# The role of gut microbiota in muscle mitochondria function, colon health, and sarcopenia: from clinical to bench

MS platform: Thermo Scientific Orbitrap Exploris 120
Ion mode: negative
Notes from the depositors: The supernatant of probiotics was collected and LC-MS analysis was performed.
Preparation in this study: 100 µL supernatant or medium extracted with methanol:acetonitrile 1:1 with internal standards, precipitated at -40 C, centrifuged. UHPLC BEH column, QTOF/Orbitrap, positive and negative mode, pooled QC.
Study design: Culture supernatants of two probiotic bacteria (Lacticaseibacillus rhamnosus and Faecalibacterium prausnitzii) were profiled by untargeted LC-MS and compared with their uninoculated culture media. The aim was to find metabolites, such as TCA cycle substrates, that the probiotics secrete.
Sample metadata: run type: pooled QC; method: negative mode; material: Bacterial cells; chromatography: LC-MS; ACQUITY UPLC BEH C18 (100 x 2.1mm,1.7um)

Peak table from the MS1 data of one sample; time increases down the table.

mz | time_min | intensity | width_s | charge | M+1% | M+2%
631.3 | 2.69 | 4.0e5 | 3 | - | - | -
205.1 | 2.70 | 1.6e6 | 4 | - | - | -
399.1 | 2.70 | 1.0e6 | 3 | - | - | -
573.3 | 2.70 | 4.9e5 | 3 | - | - | -
518.2 | 2.70 | 4.4e5 | 8 | - | - | -
250.1 | 2.71 | 1.1e6 | 3 | - | - | -
156.1 | 2.71 | 3.2e5 | 3 | - | - | -
548.2 | 2.71 | 2.8e5 | 2 | - | - | -
255.2 | 2.72 | 6.2e5 | 19 | - | - | -
270.1 | 2.72 | 6.2e5 | 6 | - | - | -
122.0 | 2.72 | 1.8e5 | 3 | - | - | -
278.1 | 2.74 | 2.1e6 | 4 | - | - | -
153.0 | 2.74 | 1.3e6 | 4 | - | - | -
246.1 | 2.74 | 6.8e5 | 3 | - | - | -
540.3 | 2.75 | 2.3e5 | 3 | - | - | -
699.4 | 2.75 | 1.3e5 | 3 | - | - | -
103.0 | 2.76 | 1.1e6 | 3 | - | - | -
268.2 | 2.76 | 1.1e6 | 3 | - | - | -
260.1 | 2.76 | 7.6e5 | 3 | - | - | -
338.1 | 2.76 | 7.2e5 | 4 | - | - | -
231.9 | 2.77 | 1.7e6 | 3 | - | - | -
261.1 | 2.77 | 1.5e6 | 3 | - | - | -
373.2 | 2.77 | 1.2e6 | 3 | - | - | -
377.2 | 2.77 | 1.1e6 | 3 | - | - | -
407.2 | 2.77 | 8.9e5 | 3 | - | - | -
181.1 | 2.77 | 8.4e5 | 3 | - | - | -
282.1 | 2.77 | 8.3e5 | 3 | - | - | -
283.2 | 2.77 | 8.2e5 | 9 | - | - | -
247.2 | 2.77 | 7.7e5 | 3 | - | - | -
480.3 | 2.77 | 5.5e5 | 4 | 1 | 27 | -
316.1 | 2.77 | 4.2e5 | 3 | - | - | -
351.2 | 2.77 | 3.9e5 | 3 | - | - | -
447.2 | 2.77 | 3.6e5 | 5 | - | - | -
117.0 | 2.77 | 2.8e5 | 11 | - | - | -
340.1 | 2.77 | 2.7e5 | 5 | - | - | -
233.9 | 2.77 | 2.4e5 | 3 | - | - | -
482.2 | 2.77 | 1.8e5 | 6 | - | - | -
446.2 | 2.77 | 1.8e5 | 5 | - | - | -
406.2 | 2.77 | 1.8e5 | 2 | - | - | -
183.1 | 2.77 | 1.7e5 | 6 | - | - | -
